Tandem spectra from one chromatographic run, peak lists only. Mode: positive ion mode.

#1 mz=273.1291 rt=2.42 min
273.129;100
270.174;3
270.072;3
262.060;3
256.168;5
256.127;3
256.086;6
254.078;3
253.138;3
241.111;4
239.095;5
237.129;3
234.179;3
233.099;4
228.074;4
225.055;3
215.064;5
212.114;4
210.115;3
207.111;4
202.100;3
196.099;3
185.040;3
172.093;3
167.155;3
166.041;3
153.067;6
143.049;3
129.100;9
116.068;3
115.084;3
114.093;3
107.053;5
99.083;3
86.096;4
84.081;4

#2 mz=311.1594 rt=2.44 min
311.158;100
309.180;57
309.122;4
293.148;6
211.147;2
211.108;7
210.131;2
209.126;14
194.118;2
194.097;2
193.098;7
181.044;2
149.105;3
149.054;2
139.035;3
135.090;2
101.059;3
83.049;3

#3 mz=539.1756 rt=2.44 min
539.174;100
537.295;3
537.236;6
537.188;3
537.155;3
521.214;3
478.095;3
445.064;3
442.094;3
441.053;4
437.227;2
435.174;2
420.233;3
419.229;8
394.141;2
394.036;2
393.184;3
391.199;2
379.143;2
362.187;2
308.125;3
303.098;3
287.137;4
269.080;2
255.101;3
246.116;3
240.088;3
233.119;2
231.107;2
227.073;2
222.181;2
218.090;3
210.908;3
205.134;2
202.087;2
168.086;2

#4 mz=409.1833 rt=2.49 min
409.182;62
407.189;100

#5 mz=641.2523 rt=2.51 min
372.231;18
371.226;100
271.031;12
177.111;10
156.011;15
133.085;28
89.060;19

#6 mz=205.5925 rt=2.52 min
190.992;4
189.042;15
185.076;3
184.079;18
183.078;99
181.039;14
179.044;4
174.069;6
165.075;3
163.027;33
161.064;100
161.008;5
150.059;3
148.051;3
146.021;3
145.015;23
143.010;5
139.050;34
130.047;4
126.043;18
117.059;3
109.083;3

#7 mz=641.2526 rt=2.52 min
373.231;4
372.230;17
371.227;100
271.031;13
177.111;13
156.010;12
133.085;20
89.060;18

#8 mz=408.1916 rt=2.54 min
408.191;100
350.187;11
349.182;53

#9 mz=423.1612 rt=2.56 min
423.159;59
421.168;100
364.174;5
363.164;13
277.097;3
251.082;5
217.090;3
203.071;4

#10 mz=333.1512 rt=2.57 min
333.150;100
331.231;3
331.172;4
331.132;6
317.125;6
315.143;4
288.126;3
288.081;3
284.941;3
284.164;3
266.115;3
258.077;4
243.119;3
239.140;4
233.126;8
231.091;5
227.096;3
226.127;3
219.061;4
218.084;4
198.817;3
191.118;8
189.046;4
185.162;3
163.082;5
159.090;3
158.118;3
155.075;3
149.058;3
136.072;4
133.071;7
130.070;4
123.046;3
88.875;4
86.097;6
81.072;3

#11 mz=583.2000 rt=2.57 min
583.202;100
581.260;5
581.205;4
580.279;3
580.220;5
580.188;6
567.256;5
565.282;3
562.193;2
550.301;2
544.183;2
483.270;4
481.269;3
477.184;3
472.275;3
464.239;5
463.249;6
435.243;3
433.213;3
425.157;3
389.077;4
377.113;3
344.135;3
340.141;3
302.156;3
278.081;3
276.105;3
271.061;3
260.093;2
259.062;2
251.153;3
248.135;3
243.120;4
207.062;2
174.129;2
174.082;3

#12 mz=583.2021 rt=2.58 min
583.202;100
581.249;8
580.190;9
565.247;6
563.165;4
503.253;5
481.262;14
464.249;4
463.244;8
462.171;4
452.153;6
446.222;5
438.136;4
405.066;5
381.125;4
366.080;6
360.221;5
360.108;4
359.127;4
355.671;6
353.116;5
346.117;4
322.123;4
316.074;6
310.078;6
257.139;5
256.101;5
242.154;6
228.132;5
224.094;7
211.066;5
206.073;5
192.099;5
183.152;4
182.078;8
163.040;6

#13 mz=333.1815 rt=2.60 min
333.181;100
331.220;21
331.160;20
331.127;14
331.086;12
324.119;12
317.113;12
315.097;10
314.179;14
310.677;10
304.091;15
299.136;15
297.108;12
290.138;9
286.100;16
282.059;9
281.227;10
275.113;12
260.115;11
235.109;11
233.125;11
222.115;14
216.067;9
205.080;11
201.099;16
188.050;9
186.167;11
179.146;10
175.072;9
156.047;9
154.085;20
154.062;13
153.069;9
149.059;24
136.074;13
111.039;14

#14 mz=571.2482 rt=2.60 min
571.251;100
569.318;15
569.218;27
568.256;11
568.215;12
568.176;10
555.233;12
539.171;13
494.158;10
482.266;23
481.259;76
476.319;16
443.118;10
409.110;13
390.190;10
383.269;14
382.116;12
367.048;10
359.065;14
352.215;11
334.147;13
330.170;11
325.159;15
312.091;10
281.129;17
260.109;9
250.162;9
233.075;20
196.105;9
182.049;10
177.114;10
159.065;9
153.104;10
134.024;9
116.072;10
101.068;13

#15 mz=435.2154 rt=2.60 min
435.219;100
433.213;13
433.162;12
425.108;7
419.171;8
417.164;10
416.251;12
415.251;13
415.159;12
398.167;9
364.120;7
349.185;12
340.211;6
336.173;7
327.203;7
324.088;7
278.125;6
277.119;6
274.104;7
254.151;9
231.085;7
230.118;8
225.082;8
196.043;8
187.068;8
185.168;7
185.089;7
178.133;6
167.066;7
145.110;6
133.085;12
131.063;6
130.086;9
130.063;7
120.080;10
89.060;15

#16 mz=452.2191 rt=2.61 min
452.218;100
450.209;6
450.170;4
436.172;4
435.134;3
432.229;3
431.177;3
408.194;3
407.192;8
392.200;3
381.197;3
363.162;9
351.120;4
349.182;5
320.153;3
319.135;3
316.120;3
308.124;3
305.169;4
286.118;3
275.109;6
264.862;3
264.076;3
258.085;3
251.081;4
243.139;3
239.028;3
237.155;3
213.124;4
210.064;3
176.118;5
157.095;3
114.100;3

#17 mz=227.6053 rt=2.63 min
225.065;4
208.097;3
207.053;27
206.093;8
205.091;100
196.087;5
189.041;16
187.025;5
184.079;5
183.077;53
181.039;10
180.103;13
174.069;6
163.026;27
161.064;44
148.056;7
146.019;4
145.017;12
139.051;14
136.869;3
120.081;4
89.062;9

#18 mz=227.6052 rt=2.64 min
225.063;11
209.101;4
208.095;6
208.055;5
207.052;47
206.091;7
205.091;100
205.066;4
205.037;4
198.110;5
196.084;9
190.054;4
189.043;26
187.029;5
183.077;56
181.039;18
180.102;23
174.074;4
163.029;19
161.064;80
152.060;8
148.057;7
145.016;15
139.052;13
136.079;3
133.100;3
124.989;4
117.033;3
110.060;5
100.995;7

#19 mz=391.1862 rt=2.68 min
391.187;100
389.179;2
389.133;2
388.702;1
371.118;1
340.136;1
317.098;1
292.132;1
291.131;5
274.128;3
273.123;14
264.044;1
255.112;1
249.171;1
249.088;1
246.131;1
246.101;1
245.126;5
233.122;2
228.135;1
227.119;2
217.089;1
212.084;1
187.086;1
186.147;1
186.074;2
185.069;1
180.097;1
177.080;1
173.068;5
161.059;1
160.063;1
145.074;1
138.068;1
128.059;1
101.066;1

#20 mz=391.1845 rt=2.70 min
391.186;100
389.172;4
389.132;1
372.146;1
371.173;1
361.160;1
356.112;1
329.183;1
304.112;1
292.121;1
291.133;5
281.043;1
275.117;1
274.128;2
273.121;22
255.110;1
247.146;1
245.129;6
240.113;1
233.044;1
232.132;1
231.084;1
227.116;1
223.101;1
221.139;1
203.076;1
199.087;1
192.056;1
185.072;3
182.039;1
173.069;7
172.064;1
164.104;1
145.075;1
135.112;1
116.069;1

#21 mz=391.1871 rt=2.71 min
391.186;100
389.213;2
389.179;3
389.116;2
374.163;1
373.170;2
359.155;1
345.098;1
333.165;1
323.031;1
321.120;1
315.150;1
301.118;1
291.130;4
289.129;2
277.095;1
274.125;3
273.121;23
271.059;1
263.108;1
261.124;1
258.109;1
249.120;1
249.066;1
246.134;1
245.126;8
235.048;1
227.123;1
226.122;1
221.087;1
213.109;1
191.078;1
188.067;1
173.072;3
131.083;1
84.080;2

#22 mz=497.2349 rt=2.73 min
497.236;100
495.240;85

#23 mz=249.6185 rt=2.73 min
234.067;8
233.068;37
228.102;7
227.104;100
225.066;23
218.095;9
207.053;52
205.092;66
196.084;11
189.044;28
184.083;5
183.077;27
181.038;16
174.076;7
163.027;31
161.063;38
161.012;8
148.054;4
145.021;11
139.049;8
89.061;7

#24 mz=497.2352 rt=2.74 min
497.236;72
495.241;100
437.234;5

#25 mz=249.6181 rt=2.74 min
234.072;5
233.068;37
228.102;7
227.104;100
225.066;14
218.100;9
207.053;40
205.090;47
196.083;10
189.044;20
183.080;15
181.036;8
174.067;10
171.028;4
163.028;28
161.063;36
152.059;4
148.056;6
146.020;4
145.018;21
143.004;5
139.050;11
126.045;7
89.060;7

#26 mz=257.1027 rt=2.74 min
257.104;100
249.039;11
249.005;5
242.059;6
240.194;29
235.089;20
234.102;8
227.105;5
222.187;7
207.061;8
206.018;12
205.011;13
204.074;21
203.020;9
182.057;33
181.042;6
179.002;16
176.986;7
160.045;14
160.020;6
156.042;6
150.965;8
148.062;5
147.036;65
146.040;12
139.036;9
138.033;10
138.002;7
134.029;9
132.958;5
131.058;6
116.076;6
95.051;6

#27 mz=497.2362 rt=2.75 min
497.239;17
495.241;100
437.236;12

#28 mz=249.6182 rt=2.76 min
248.049;3
233.070;22
233.002;3
231.039;4
229.093;3
228.102;10
227.103;100
226.068;4
225.064;6
225.036;4
209.057;4
208.055;5
207.051;31
205.091;28
204.098;4
202.087;4
196.085;20
195.139;4
189.044;6
187.030;4
183.076;17
181.035;5
174.074;6
173.030;3
167.016;3
163.027;14
161.065;9
161.010;3
152.058;6
149.018;3
148.059;3
147.055;4
145.187;4
145.015;6
139.052;8
126.046;12

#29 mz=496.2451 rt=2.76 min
496.245;100
439.245;3
438.240;9
437.234;49

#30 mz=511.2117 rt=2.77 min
511.211;62
509.219;100
452.225;3
451.214;14
267.119;4
149.059;3

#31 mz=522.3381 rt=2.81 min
522.337;4
520.332;88
505.311;5
504.308;22
503.306;100
459.278;3
309.188;3
271.129;5
265.162;4
221.137;8
177.111;21
133.085;48
89.060;50
87.044;3

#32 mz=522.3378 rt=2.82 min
522.339;5
520.332;90
505.313;5
504.310;22
503.306;100
459.278;4
415.253;3
271.130;10
265.164;4
221.137;7
177.111;23
134.089;4
133.085;51
89.060;49
87.044;4

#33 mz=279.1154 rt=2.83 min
279.117;100
277.190;6
277.156;9
257.106;12
251.044;6
249.045;8
248.030;10
235.087;10
234.092;7
232.046;5
231.026;8
226.087;7
222.017;6
206.027;7
205.016;25
204.075;21
203.019;9
185.074;5
184.134;5
183.059;7
182.059;23
182.035;8
178.997;6
166.082;7
162.042;8
160.992;5
160.044;25
158.969;11
147.037;55
146.975;5
132.101;7
125.027;5
122.075;5
120.082;8
105.895;6
89.060;23

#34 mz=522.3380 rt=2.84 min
522.339;5
520.333;91
505.309;5
504.309;21
503.306;100
271.129;4
265.163;4
221.138;8
177.112;26
134.089;4
133.085;50
89.060;49
87.044;4

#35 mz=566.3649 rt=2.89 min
566.364;5
564.359;100
549.339;4
548.335;17
547.332;68
265.164;3
221.138;5
177.111;15
133.086;42
89.060;40
87.044;3

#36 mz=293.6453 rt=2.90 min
278.093;5
277.093;42
273.122;9
271.130;100
259.096;6
251.081;51
249.117;27
240.111;13
233.069;26
227.104;8
225.065;10
218.098;25
207.055;52
205.091;9
196.087;25
189.042;19
183.078;16
181.038;15
174.072;21
163.026;30
161.064;28
160.055;6
145.016;18
139.053;5
133.086;5
89.059;9

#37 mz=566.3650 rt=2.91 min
566.365;5
564.359;100
549.339;4
548.336;18
547.333;68
293.144;5
265.164;4
221.138;4
177.111;16
134.088;3
133.085;40
89.060;39
87.044;3

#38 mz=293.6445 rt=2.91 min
278.101;7
277.095;60
275.085;4
273.124;4
271.129;100
259.088;6
252.087;6
251.079;45
250.114;5
249.117;36
246.108;4
240.111;14
234.075;6
233.069;43
227.102;19
225.062;13
221.068;5
218.096;18
207.054;65
205.090;15
196.084;27
189.043;25
183.077;12
181.038;13
174.073;7
163.028;19
161.065;32
152.059;8
148.059;4
145.018;22
139.050;7
89.059;7

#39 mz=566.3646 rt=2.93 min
566.363;5
564.359;100
549.339;4
548.334;16
547.332;65
221.138;5
177.111;15
133.086;32
89.060;33

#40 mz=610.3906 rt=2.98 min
610.391;6
608.385;100
593.363;3
592.362;13
591.359;48
221.137;4
177.111;13
133.085;34
89.060;33
87.044;4

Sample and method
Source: Homo sapiens
MS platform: maXis
Study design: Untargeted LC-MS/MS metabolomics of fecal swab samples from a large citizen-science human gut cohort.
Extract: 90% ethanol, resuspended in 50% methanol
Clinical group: unhealthy (not otherwise specified)
Material: feces
Title: AmericanGut3K dataset
